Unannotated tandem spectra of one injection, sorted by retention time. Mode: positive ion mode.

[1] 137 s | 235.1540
57.0051 -- 870
94.9960 -- 77
101.0840 -- 66
109.0400 -- 55
123.0470 -- 91
134.9990 -- 38
137.0841 -- 38
175.1411 -- 38
179.1100 -- 1000
218.1090 -- 37

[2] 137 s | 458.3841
88.0311 -- 194
106.9210 -- 135
127.0730 -- 1000
141.1390 -- 143
181.2281 -- 169
203.0940 -- 135
217.1550 -- 202
228.0670 -- 189
335.1730 -- 127
387.0091 -- 239

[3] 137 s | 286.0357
57.0080 -- 1000
71.0110 -- 347
83.1050 -- 298
85.0711 -- 320
125.0340 -- 480
153.0900 -- 264
163.0060 -- 372
217.0440 -- 255
218.9901 -- 647
251.1100 -- 289

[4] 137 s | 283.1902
54.9071 -- 103
56.9431 -- 41
69.0980 -- 30
71.0070 -- 21
83.0500 -- 18
85.0400 -- 22
88.1240 -- 322
97.1041 -- 24
142.0690 -- 1000
269.0150 -- 27

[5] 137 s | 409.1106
87.0761 -- 149
228.9930 -- 1000
229.9940 -- 937
247.1950 -- 277
270.9420 -- 249
272.0230 -- 503
347.0391 -- 116
349.0680 -- 249
381.7290 -- 141
393.3210 -- 138

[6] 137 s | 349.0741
56.9440 -- 191
100.0521 -- 68
119.1221 -- 59
122.9980 -- 60
147.0421 -- 785
148.9510 -- 164
219.1391 -- 63
228.9380 -- 1000
231.1181 -- 65
331.1230 -- 93

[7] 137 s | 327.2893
94.9851 -- 99
98.9680 -- 1000
151.9990 -- 84
153.0110 -- 210
174.9390 -- 136
215.1330 -- 77
228.1611 -- 93
229.1100 -- 107
232.9960 -- 345
251.1370 -- 109

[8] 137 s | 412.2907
59.0101 -- 911
70.9550 -- 323
86.9511 -- 793
100.0741 -- 1000
197.2310 -- 245
210.0350 -- 366
313.1810 -- 290
327.1270 -- 312
327.9590 -- 690
341.0001 -- 231

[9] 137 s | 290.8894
56.8910 -- 118
105.1230 -- 124
120.9650 -- 1000
123.0890 -- 159
178.9990 -- 228
196.9560 -- 250
218.8220 -- 113
231.2831 -- 105
245.3091 -- 235
272.9810 -- 139

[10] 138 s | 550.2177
222.0650 -- 717
223.0000 -- 561
223.9960 -- 469
239.0630 -- 902
240.0030 -- 1000
241.0491 -- 558
241.9370 -- 493
298.0910 -- 499
300.0030 -- 638
372.0010 -- 629

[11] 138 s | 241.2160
54.9370 -- 407
57.0280 -- 798
68.9300 -- 513
83.1190 -- 525
95.0780 -- 409
109.1110 -- 434
156.9770 -- 521
197.0360 -- 1000
213.0920 -- 522
223.0070 -- 742

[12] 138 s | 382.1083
101.0100 -- 1000
115.1461 -- 637
163.9170 -- 694
196.9240 -- 300
240.7690 -- 715
241.0720 -- 444
258.8980 -- 510
259.2290 -- 511
289.9801 -- 289
360.3270 -- 391

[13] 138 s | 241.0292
56.9610 -- 414
80.9820 -- 222
85.9781 -- 509
126.0180 -- 529
158.0000 -- 1000
159.9541 -- 252
175.9730 -- 375
198.1990 -- 251
214.2410 -- 312
215.8860 -- 632

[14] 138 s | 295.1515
56.9811 -- 66
59.0201 -- 14
73.0431 -- 189
90.9930 -- 230
210.9130 -- 12
221.1210 -- 31
224.9810 -- 1000
227.0500 -- 148
229.0460 -- 25
277.0611 -- 15

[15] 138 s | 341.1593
56.9770 -- 205
72.9930 -- 1000
74.0350 -- 375
85.0460 -- 189
90.9810 -- 850
92.0190 -- 471
99.0970 -- 248
111.0431 -- 135
325.7110 -- 167
326.0461 -- 359

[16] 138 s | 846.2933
107.9511 -- 201
221.0961 -- 742
225.0120 -- 1000
238.9891 -- 472
295.1640 -- 376
298.8740 -- 286
369.0441 -- 599
386.0650 -- 241
549.0850 -- 199
762.7500 -- 192

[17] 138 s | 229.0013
55.0440 -- 198
57.0531 -- 330
68.9830 -- 339
100.0330 -- 457
107.9320 -- 529
109.0171 -- 1000
115.0100 -- 261
183.9880 -- 249
201.8761 -- 363
212.2191 -- 289

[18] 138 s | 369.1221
72.9731 -- 292
91.0270 -- 891
101.0170 -- 238
129.1050 -- 725
130.0430 -- 235
146.9111 -- 1000
148.0000 -- 432
285.0210 -- 237
285.8590 -- 482
356.0010 -- 431

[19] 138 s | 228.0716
54.9400 -- 1000
55.9460 -- 472
59.9160 -- 196
73.0110 -- 275
83.0301 -- 371
84.0380 -- 245
88.0080 -- 146
95.0790 -- 137
200.0180 -- 183
210.0461 -- 141

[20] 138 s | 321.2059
81.0540 -- 180
98.9890 -- 1000
120.9941 -- 176
122.9971 -- 170
148.9270 -- 208
155.0251 -- 165
181.1281 -- 115
203.2320 -- 139
275.1760 -- 178
303.1911 -- 137

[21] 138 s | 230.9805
56.9960 -- 697
68.9670 -- 825
101.0350 -- 652
109.0401 -- 963
132.9850 -- 619
144.1001 -- 756
175.0600 -- 769
185.0850 -- 733
188.8891 -- 971
212.9130 -- 1000

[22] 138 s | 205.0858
68.9951 -- 774
73.0060 -- 842
81.0390 -- 784
95.0811 -- 873
109.0820 -- 746
123.1500 -- 830
133.0430 -- 1000
147.1410 -- 741
149.0860 -- 859
189.1460 -- 700

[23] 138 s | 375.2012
73.0590 -- 614
85.0350 -- 366
90.9360 -- 459
99.0830 -- 1000
167.9111 -- 274
183.1430 -- 323
254.0161 -- 440
282.1181 -- 312
289.1271 -- 442
356.9900 -- 436

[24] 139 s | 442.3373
58.9870 -- 232
99.0930 -- 1000
100.0640 -- 584
212.1441 -- 108
224.1910 -- 111
257.1611 -- 243
301.1981 -- 162
344.6851 -- 123
353.0050 -- 235
353.3830 -- 205

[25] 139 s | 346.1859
87.0240 -- 340
99.0000 -- 1000
108.1390 -- 550
185.0131 -- 294
198.9630 -- 205
204.8401 -- 298
253.0040 -- 229
275.2581 -- 309
283.0660 -- 232
317.8510 -- 322

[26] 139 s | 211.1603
54.9440 -- 372
57.0830 -- 707
68.9220 -- 388
83.0541 -- 332
88.1210 -- 373
89.0740 -- 1000
106.0750 -- 487
130.0251 -- 548
148.1351 -- 313
166.0871 -- 332

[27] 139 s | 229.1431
54.8961 -- 136
56.9701 -- 71
68.9901 -- 244
82.9891 -- 60
88.0571 -- 91
95.1160 -- 55
100.1080 -- 1000
108.0380 -- 513
114.1010 -- 155
115.1100 -- 101

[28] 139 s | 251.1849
58.9680 -- 1000
59.9431 -- 264
101.0290 -- 388
149.0120 -- 311
149.9821 -- 238
151.0530 -- 217
196.0870 -- 624
224.1320 -- 223
229.0100 -- 203
235.0330 -- 975

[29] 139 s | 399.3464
54.9640 -- 250
56.9360 -- 1000
70.9801 -- 574
85.0870 -- 382
87.9301 -- 434
101.0940 -- 650
110.9270 -- 696
128.9720 -- 760
199.1180 -- 628
200.0851 -- 478

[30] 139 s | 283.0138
54.8970 -- 100
57.0080 -- 13
88.0611 -- 347
142.0771 -- 1000
211.0780 -- 12

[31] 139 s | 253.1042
56.9920 -- 748
95.0290 -- 515
97.1091 -- 323
98.9290 -- 989
123.0930 -- 470
141.0060 -- 741
164.9931 -- 344
179.0670 -- 412
197.0350 -- 1000
228.9470 -- 675

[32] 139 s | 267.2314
56.9310 -- 822
80.9721 -- 414
84.9700 -- 709
95.0260 -- 565
99.0410 -- 714
109.1250 -- 483
133.1660 -- 365
137.0830 -- 397
209.0991 -- 410
249.0650 -- 1000

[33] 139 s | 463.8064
73.0920 -- 140
91.0020 -- 86
222.9960 -- 98
358.9831 -- 177
359.7250 -- 98
360.0970 -- 119
360.9340 -- 1000
407.7960 -- 80
425.8670 -- 108
431.0440 -- 555

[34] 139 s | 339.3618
54.9870 -- 211
57.0690 -- 1000
68.9120 -- 231
70.9370 -- 343
81.1010 -- 143
83.0041 -- 258
84.9480 -- 150
97.1061 -- 448
100.9930 -- 209
321.1130 -- 276

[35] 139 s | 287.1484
54.9030 -- 189
68.9720 -- 624
81.0620 -- 248
99.0300 -- 1000
111.0601 -- 685
160.9970 -- 171
162.0351 -- 200
213.1890 -- 168
269.1130 -- 327
270.8860 -- 240

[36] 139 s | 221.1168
72.9410 -- 890
73.9631 -- 525
91.0871 -- 1000
92.1200 -- 546
95.0310 -- 100
96.1291 -- 124
138.0050 -- 65
160.9570 -- 41
162.0570 -- 53
204.0750 -- 515

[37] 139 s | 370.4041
73.0111 -- 73
149.0051 -- 982
149.9820 -- 584
166.9921 -- 564
167.9971 -- 425
282.0930 -- 231
298.9820 -- 439
300.1060 -- 1000
328.0070 -- 166
328.3621 -- 91

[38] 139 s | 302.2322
68.9541 -- 268
71.0140 -- 269
83.0990 -- 213
99.0730 -- 1000
100.0530 -- 721
212.8331 -- 344
231.0430 -- 263
243.0630 -- 257
257.0870 -- 520
285.0091 -- 287

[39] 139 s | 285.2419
55.0290 -- 306
56.9850 -- 596
88.0620 -- 517
89.0290 -- 380
99.0760 -- 1000
142.0840 -- 774
143.0270 -- 916
143.9640 -- 941
159.9281 -- 676
268.8521 -- 636

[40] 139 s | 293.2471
56.9560 -- 174
58.9980 -- 107
82.9990 -- 113
97.0971 -- 62
101.0500 -- 1000
123.1521 -- 128
148.9810 -- 243
219.1041 -- 69
236.9691 -- 81
275.0520 -- 57

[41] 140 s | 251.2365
56.9161 -- 111
58.9291 -- 1000
95.0260 -- 101
98.9700 -- 297
105.0870 -- 75
109.1140 -- 74
120.0480 -- 80
148.9901 -- 257
153.0540 -- 90
233.1151 -- 187

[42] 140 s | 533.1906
167.0230 -- 330
221.0960 -- 1000
222.9501 -- 443
224.9101 -- 594
226.9110 -- 379
238.7661 -- 347
239.1700 -- 832
240.1281 -- 636
240.9440 -- 666
299.0270 -- 439

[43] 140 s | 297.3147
56.9610 -- 656
72.9650 -- 408
99.0111 -- 388
134.0110 -- 274
226.1160 -- 908
227.1490 -- 516
228.0060 -- 1000
270.1490 -- 249
279.9440 -- 275
284.0280 -- 715

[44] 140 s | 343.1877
73.0540 -- 737
90.9980 -- 583
92.9750 -- 245
99.0930 -- 235
101.1100 -- 150
104.9520 -- 497
163.0510 -- 1000
219.9901 -- 239
325.0960 -- 145
326.9041 -- 252

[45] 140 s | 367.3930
57.0130 -- 441
71.0130 -- 204
81.0871 -- 121
84.9700 -- 482
111.0620 -- 117
196.9391 -- 199
225.7640 -- 200
226.1580 -- 530
244.0600 -- 1000
287.2350 -- 132

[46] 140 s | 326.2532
57.0151 -- 364
58.9640 -- 1000
71.1000 -- 317
89.1010 -- 183
99.9990 -- 76
117.0400 -- 187
121.1070 -- 316
125.1200 -- 102
138.9571 -- 83
183.2271 -- 440

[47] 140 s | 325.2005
56.9530 -- 1000
69.0971 -- 382
71.0220 -- 454
82.9820 -- 535
97.0580 -- 431
111.1270 -- 380
121.0600 -- 370
173.0491 -- 385
236.9160 -- 339
307.2821 -- 408

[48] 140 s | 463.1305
72.9791 -- 144
90.9391 -- 112
148.9660 -- 88
166.9550 -- 111
167.9540 -- 48
342.0100 -- 125
359.0720 -- 441
359.9791 -- 1000
430.1000 -- 399
446.0710 -- 62

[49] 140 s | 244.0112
54.9361 -- 776
72.9251 -- 249
83.0551 -- 1000
84.9810 -- 67
111.9560 -- 103
157.9150 -- 66
159.9180 -- 280
213.8991 -- 42
216.0580 -- 89
226.1930 -- 62

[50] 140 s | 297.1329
54.9561 -- 627
56.9851 -- 190
73.0401 -- 196
81.0930 -- 412
91.1270 -- 237
225.0370 -- 427
227.0670 -- 1000
229.0000 -- 262
280.9801 -- 160
282.9660 -- 175

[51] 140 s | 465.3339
166.9460 -- 95
344.0141 -- 307
359.8900 -- 363
360.9000 -- 437
361.7450 -- 466
362.1330 -- 1000
372.1711 -- 179
411.3430 -- 132
431.8981 -- 248
432.2531 -- 233

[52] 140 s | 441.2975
98.9901 -- 1000
153.1061 -- 12
198.9440 -- 12
217.1761 -- 11
315.0651 -- 23
351.6931 -- 16
352.1070 -- 321
395.2711 -- 13
396.9750 -- 15
412.8741 -- 14

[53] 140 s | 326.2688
57.0230 -- 433
58.9520 -- 1000
71.0740 -- 409
88.0860 -- 260
88.9980 -- 237
100.0201 -- 95
117.1311 -- 173
165.0690 -- 149
183.0790 -- 315
298.2570 -- 105

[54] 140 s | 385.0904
72.9871 -- 139
99.0051 -- 274
149.0430 -- 204
166.9841 -- 195
221.0641 -- 352
225.0070 -- 1000
227.1120 -- 152
239.0950 -- 474
295.1140 -- 167
299.0760 -- 271

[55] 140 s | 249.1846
56.9110 -- 409
57.9270 -- 324
58.9800 -- 352
78.9851 -- 417
81.0571 -- 1000
101.0720 -- 540
161.8420 -- 370
194.0581 -- 432
204.0580 -- 368
232.1630 -- 852

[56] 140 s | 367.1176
56.9280 -- 201
59.0701 -- 405
84.9240 -- 328
135.0701 -- 151
219.0961 -- 135
226.0730 -- 674
243.7650 -- 1000
244.1560 -- 485
262.0680 -- 142
349.1610 -- 255

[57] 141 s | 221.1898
57.0070 -- 48
73.0350 -- 947
74.9221 -- 48
91.0820 -- 1000
95.0011 -- 207
104.9361 -- 58
137.0291 -- 57
142.9371 -- 62
161.0960 -- 46
207.0060 -- 45

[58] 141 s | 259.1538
99.0460 -- 532
101.0190 -- 737
129.0550 -- 970
146.9591 -- 660
158.9510 -- 1000
175.0990 -- 468
212.9400 -- 956
214.9510 -- 926
217.1650 -- 525
240.9331 -- 585

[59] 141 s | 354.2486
56.9160 -- 355
58.9660 -- 1000
85.0620 -- 109
86.9881 -- 975
87.9750 -- 158
100.9961 -- 235
103.1100 -- 283
117.1580 -- 117
161.1190 -- 125
224.9421 -- 130

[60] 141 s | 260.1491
54.9450 -- 287
56.9261 -- 96
97.0830 -- 113
98.9080 -- 52
110.9991 -- 82
112.9781 -- 1000
131.0720 -- 62
159.9760 -- 95
207.1510 -- 74
216.0540 -- 102

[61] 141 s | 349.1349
56.9130 -- 166
98.9891 -- 92
113.0360 -- 86
119.1010 -- 95
147.0341 -- 1000
148.9711 -- 251
228.8741 -- 633
229.2830 -- 114
231.0561 -- 101
270.9391 -- 79

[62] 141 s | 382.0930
58.9780 -- 253
87.0781 -- 189
101.0420 -- 146
123.1551 -- 168
163.9210 -- 194
196.9451 -- 824
210.0260 -- 174
240.9830 -- 1000
258.9950 -- 152
322.0360 -- 244

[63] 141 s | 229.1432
100.0570 -- 740
101.0840 -- 543
107.9591 -- 648
109.0520 -- 1000
114.0750 -- 242
147.9191 -- 280
154.8600 -- 299
166.9861 -- 366
195.0681 -- 219
212.0291 -- 258

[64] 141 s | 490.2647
99.0291 -- 1000
155.0000 -- 423
212.9100 -- 431
237.8630 -- 378
325.0851 -- 354
357.2231 -- 798
402.0661 -- 479
430.8620 -- 470
472.3961 -- 396
473.8080 -- 503

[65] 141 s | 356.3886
71.0270 -- 157
72.9640 -- 747
82.9911 -- 150
91.0360 -- 644
92.0501 -- 281
269.9490 -- 199
285.0221 -- 284
285.9850 -- 1000
286.3510 -- 452
338.0690 -- 175

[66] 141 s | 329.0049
91.0451 -- 1000
99.0161 -- 604
148.8940 -- 467
149.9281 -- 69
174.9771 -- 68
223.0290 -- 216
226.9960 -- 66
241.1690 -- 160
270.0940 -- 97
295.3560 -- 71

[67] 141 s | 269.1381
45.9230 -- 80
54.9580 -- 204
56.9751 -- 344
70.9511 -- 185
81.0770 -- 110
99.0400 -- 1000
100.0841 -- 487
102.9491 -- 104
107.1431 -- 76
158.1340 -- 264

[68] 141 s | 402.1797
72.8891 -- 323
99.0350 -- 332
223.1210 -- 472
225.1930 -- 414
226.1310 -- 245
227.0530 -- 1000
239.1831 -- 295
240.8770 -- 297
241.1890 -- 313
297.0861 -- 647

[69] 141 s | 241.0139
54.9740 -- 297
56.9751 -- 339
68.9390 -- 288
97.1041 -- 228
105.0010 -- 257
156.9500 -- 380
159.0590 -- 247
196.9391 -- 1000
213.0310 -- 397
223.1651 -- 275

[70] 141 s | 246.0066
69.0090 -- 411
83.0681 -- 146
97.0760 -- 122
109.0860 -- 80
111.1220 -- 99
115.0171 -- 1000
161.9690 -- 238
211.2220 -- 83
217.9790 -- 98
228.1160 -- 59

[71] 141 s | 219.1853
77.0851 -- 190
94.9540 -- 1000
105.0770 -- 127
140.9801 -- 330
160.9790 -- 12
203.0921 -- 12

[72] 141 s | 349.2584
56.9060 -- 198
99.1170 -- 93
135.0400 -- 92
136.9340 -- 63
147.0580 -- 1000
149.1020 -- 395
155.0531 -- 62
189.0871 -- 103
229.0420 -- 299
313.2291 -- 88

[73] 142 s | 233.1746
56.9661 -- 1000
59.0860 -- 734
121.1470 -- 536
123.1610 -- 504
149.0790 -- 833
158.9971 -- 568
163.0410 -- 826
171.0201 -- 682
191.0220 -- 942
215.1250 -- 589

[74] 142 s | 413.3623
71.0081 -- 326
80.9780 -- 420
85.1170 -- 496
101.0491 -- 311
111.0831 -- 698
128.9610 -- 634
139.1821 -- 298
189.0751 -- 961
212.9501 -- 293
301.1750 -- 1000

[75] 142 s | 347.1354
95.0190 -- 348
107.9540 -- 1000
109.0350 -- 501
185.0061 -- 295
218.9811 -- 375
224.2130 -- 530
249.0180 -- 326
287.0211 -- 444
288.9870 -- 297
329.2390 -- 585

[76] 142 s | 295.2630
56.9821 -- 83
59.0190 -- 16
73.0011 -- 235
91.0321 -- 270
221.0310 -- 17
225.0410 -- 1000
226.9371 -- 150
239.1670 -- 14
249.2031 -- 16
277.0910 -- 24

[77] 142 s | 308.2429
56.9350 -- 306
58.9340 -- 425
73.0260 -- 217
101.0250 -- 1000
121.0230 -- 203
122.0660 -- 214
149.1520 -- 140
173.0051 -- 131
214.1110 -- 120
249.1080 -- 120

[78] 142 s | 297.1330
57.0070 -- 264
72.9771 -- 266
90.9601 -- 317
96.9820 -- 449
99.1070 -- 511
107.0240 -- 351
226.0390 -- 647
227.0830 -- 770
228.0480 -- 1000
229.9351 -- 298

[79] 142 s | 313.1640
54.9260 -- 899
79.0500 -- 55
81.0760 -- 531
91.0030 -- 990
92.0350 -- 548
99.0330 -- 102
148.9790 -- 367
150.0500 -- 299
152.9870 -- 55
225.1340 -- 1000

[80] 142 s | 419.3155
56.9590 -- 363
70.9200 -- 472
84.8860 -- 385
148.8860 -- 266
171.0930 -- 1000
171.9500 -- 250
228.0871 -- 148
252.8710 -- 148
393.1720 -- 176
403.2440 -- 182

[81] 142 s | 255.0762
54.9360 -- 389
56.9561 -- 1000
68.9910 -- 774
83.1030 -- 403
97.0910 -- 369
109.1190 -- 378
110.9921 -- 512
114.1370 -- 466
142.0310 -- 356
199.0760 -- 367

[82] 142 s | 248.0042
123.8350 -- 503
125.0470 -- 432
145.9430 -- 333
149.0300 -- 371
153.0430 -- 429
154.8840 -- 332
178.1160 -- 458
206.0571 -- 323
225.0620 -- 1000
230.0500 -- 846

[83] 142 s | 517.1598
73.0090 -- 204
149.0160 -- 229
166.9230 -- 122
221.1540 -- 645
225.0791 -- 1000
226.7470 -- 101
239.0011 -- 973
284.9371 -- 101
295.0680 -- 165
354.9660 -- 134

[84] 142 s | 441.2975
57.0290 -- 74
58.9630 -- 250
99.0190 -- 1000
100.0370 -- 414
175.0660 -- 89
316.2941 -- 89
351.9670 -- 86
353.1650 -- 427
389.1920 -- 153
414.0571 -- 83

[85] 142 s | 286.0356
54.9590 -- 112
62.9950 -- 120
69.0211 -- 417
73.0120 -- 111
99.0450 -- 1000
111.0951 -- 403
124.9440 -- 167
161.8400 -- 117
175.1160 -- 124
269.1160 -- 225

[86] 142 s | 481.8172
142.0821 -- 400
233.8590 -- 267
390.0051 -- 242
407.4090 -- 1000
407.8630 -- 439
425.1471 -- 303
425.6510 -- 611
426.0571 -- 783
453.8430 -- 230
463.8321 -- 530

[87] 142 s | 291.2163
56.9810 -- 621
58.9110 -- 380
95.1011 -- 185
104.9960 -- 309
109.1310 -- 138
121.0320 -- 1000
125.1171 -- 132
197.0991 -- 286
212.9861 -- 172
273.1860 -- 146

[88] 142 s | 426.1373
58.9020 -- 182
99.0451 -- 217
101.0530 -- 592
210.2330 -- 248
228.7941 -- 546
229.1230 -- 570
268.2661 -- 180
271.0540 -- 1000
285.0300 -- 251
349.0980 -- 324

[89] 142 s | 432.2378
91.0510 -- 79
99.0140 -- 140
119.0680 -- 1000
135.0880 -- 430
281.2810 -- 59
360.8591 -- 81
361.8101 -- 57
362.2150 -- 67
413.9391 -- 159
415.0630 -- 52

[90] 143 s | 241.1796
56.9440 -- 438
68.9461 -- 273
82.9771 -- 216
140.9281 -- 196
149.0651 -- 195
156.9610 -- 447
185.1010 -- 176
197.0251 -- 1000
213.0791 -- 515
223.0730 -- 245

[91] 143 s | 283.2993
54.9520 -- 111
87.9980 -- 376
142.0090 -- 1000

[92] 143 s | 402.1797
71.0371 -- 1000
148.9341 -- 793
222.9540 -- 297
224.9741 -- 284
226.1101 -- 297
226.9230 -- 336
240.0471 -- 294
241.0581 -- 301
297.0130 -- 390
298.0960 -- 488

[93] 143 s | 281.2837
56.9550 -- 838
72.9890 -- 619
91.0161 -- 746
109.1410 -- 790
123.1270 -- 728
150.0340 -- 498
151.0560 -- 573
264.8890 -- 994
266.7800 -- 519
267.1180 -- 1000

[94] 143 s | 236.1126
56.9421 -- 380
57.9740 -- 139
76.9601 -- 209
95.0321 -- 530
104.1050 -- 94
104.9880 -- 82
141.0121 -- 648
178.9170 -- 89
180.1741 -- 318
219.0130 -- 1000

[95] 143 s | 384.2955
59.0311 -- 1000
85.0921 -- 117
94.9641 -- 119
97.1331 -- 185
114.9960 -- 134
116.9971 -- 219
161.0550 -- 114
175.0610 -- 310
243.0131 -- 210
325.2630 -- 156

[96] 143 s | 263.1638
57.0041 -- 975
84.9660 -- 712
108.9960 -- 678
123.0960 -- 694
148.8770 -- 1000
161.9391 -- 855
207.0151 -- 661
216.9890 -- 659
219.0590 -- 947
244.9520 -- 948

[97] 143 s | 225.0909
55.0071 -- 1000
56.9580 -- 25
69.0991 -- 22
73.0581 -- 201
82.9850 -- 409
95.0920 -- 28
107.0320 -- 22
121.0410 -- 20
123.0490 -- 24
209.1510 -- 64

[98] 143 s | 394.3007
56.9700 -- 672
96.8941 -- 493
130.0770 -- 586
133.0730 -- 492
151.0250 -- 905
228.1380 -- 766
253.1900 -- 1000
279.2270 -- 487
286.2890 -- 688
312.1060 -- 512

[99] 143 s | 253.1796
56.9910 -- 355
84.9811 -- 296
95.0320 -- 1000
97.1240 -- 356
105.0121 -- 349
161.1060 -- 396
195.1190 -- 339
197.9780 -- 405
226.0700 -- 323
235.9550 -- 688

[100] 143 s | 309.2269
56.9221 -- 75
69.0051 -- 53
73.0451 -- 168
83.1040 -- 41
91.0090 -- 154
97.1220 -- 44
221.1080 -- 739
225.0410 -- 470
226.9530 -- 76
239.1230 -- 1000

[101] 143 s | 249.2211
56.9631 -- 663
58.9510 -- 284
95.1040 -- 310
109.1190 -- 239
118.0400 -- 619
133.0840 -- 317
160.0450 -- 331
161.0490 -- 962
192.9361 -- 1000
231.1230 -- 373

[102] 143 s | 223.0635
54.9100 -- 1000
56.9730 -- 63
68.9810 -- 57
79.0250 -- 113
80.9761 -- 368
95.0321 -- 38
96.9891 -- 30
105.0721 -- 371
146.9760 -- 67
209.0260 -- 30

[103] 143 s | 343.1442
57.0391 -- 153
72.9750 -- 729
91.0040 -- 589
92.9540 -- 142
104.9770 -- 607
163.1040 -- 1000
201.9271 -- 161
220.0880 -- 426
325.0710 -- 192
327.1000 -- 170

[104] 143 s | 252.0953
56.9751 -- 252
58.8970 -- 1000
59.9031 -- 252
96.0471 -- 159
101.0680 -- 271
151.1390 -- 161
179.0271 -- 152
196.1250 -- 677
224.0700 -- 180
235.0270 -- 576

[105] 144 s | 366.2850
57.0650 -- 680
59.0641 -- 387
88.1011 -- 259
99.0040 -- 291
101.0240 -- 1000
146.1621 -- 180
152.0200 -- 218
156.9180 -- 178
325.1870 -- 174
349.1570 -- 186

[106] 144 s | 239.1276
56.9460 -- 369
72.9540 -- 318
89.0770 -- 586
90.9780 -- 687
95.0650 -- 287
97.0660 -- 245
104.9540 -- 467
123.0250 -- 436
162.9870 -- 384
221.0551 -- 1000

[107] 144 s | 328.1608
73.0060 -- 160
90.9610 -- 67
99.0001 -- 284
221.0670 -- 727
225.0580 -- 321
227.0420 -- 58
233.9041 -- 69
238.2590 -- 65
239.0620 -- 1000
310.2770 -- 79

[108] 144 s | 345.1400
56.9581 -- 65
81.0170 -- 67
90.9100 -- 104
203.7630 -- 194
204.1140 -- 95
216.8360 -- 100
222.0401 -- 1000
229.1531 -- 81
254.9961 -- 73
327.1710 -- 167

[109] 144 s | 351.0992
59.0090 -- 325
99.0431 -- 151
101.0640 -- 873
122.9761 -- 156
205.1880 -- 167
227.9760 -- 1000
293.2140 -- 148
305.1220 -- 189
326.1511 -- 170
333.1671 -- 314

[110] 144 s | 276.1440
57.0221 -- 114
95.0070 -- 152
99.0391 -- 1000
159.0590 -- 127
194.9551 -- 83
203.1050 -- 94
204.0610 -- 156
222.2060 -- 245
234.0191 -- 144
258.1320 -- 92

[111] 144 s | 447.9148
90.9180 -- 316
98.9440 -- 1000
149.0331 -- 384
166.9821 -- 284
208.9160 -- 777
210.9130 -- 484
318.8960 -- 358
320.7310 -- 286
361.2401 -- 507
362.0060 -- 694

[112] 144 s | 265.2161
56.9110 -- 1000
95.0281 -- 745
109.0120 -- 730
111.1051 -- 479
121.0000 -- 644
148.9670 -- 780
153.1490 -- 482
177.0261 -- 514
219.0931 -- 625
247.2260 -- 467

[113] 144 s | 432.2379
56.9851 -- 263
71.0560 -- 502
73.0841 -- 117
98.8860 -- 1000
100.9621 -- 109
119.0320 -- 709
120.0881 -- 485
136.1241 -- 219
148.8790 -- 308
211.0060 -- 144

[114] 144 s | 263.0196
56.9800 -- 398
81.1120 -- 591
95.0740 -- 466
120.9041 -- 408
123.0910 -- 595
148.9650 -- 356
160.9651 -- 455
162.9860 -- 837
217.1780 -- 561
245.1930 -- 1000

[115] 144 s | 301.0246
109.0031 -- 380
111.0870 -- 409
211.1210 -- 377
214.8361 -- 597
215.7940 -- 452
216.1660 -- 344
241.9380 -- 1000
255.1731 -- 376
282.9490 -- 344
284.7670 -- 334

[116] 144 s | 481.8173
164.8961 -- 624
268.2821 -- 537
392.9751 -- 912
400.8890 -- 587
403.0800 -- 722
408.7950 -- 644
419.4411 -- 657
439.1131 -- 674
464.4021 -- 1000
465.0910 -- 958

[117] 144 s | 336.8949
86.9980 -- 1000
95.0821 -- 251
205.0110 -- 313
218.8130 -- 349
233.9811 -- 457
235.0960 -- 340
263.1450 -- 315
293.1030 -- 262
308.9470 -- 773
319.1680 -- 330

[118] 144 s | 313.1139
54.9380 -- 761
56.9090 -- 347
81.0601 -- 575
91.0201 -- 676
92.0051 -- 377
121.1460 -- 597
139.0830 -- 1000
148.9881 -- 539
203.0660 -- 823
226.1440 -- 782

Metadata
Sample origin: Homo sapiens
Mass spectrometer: Orbitrap Eclipse
Sample: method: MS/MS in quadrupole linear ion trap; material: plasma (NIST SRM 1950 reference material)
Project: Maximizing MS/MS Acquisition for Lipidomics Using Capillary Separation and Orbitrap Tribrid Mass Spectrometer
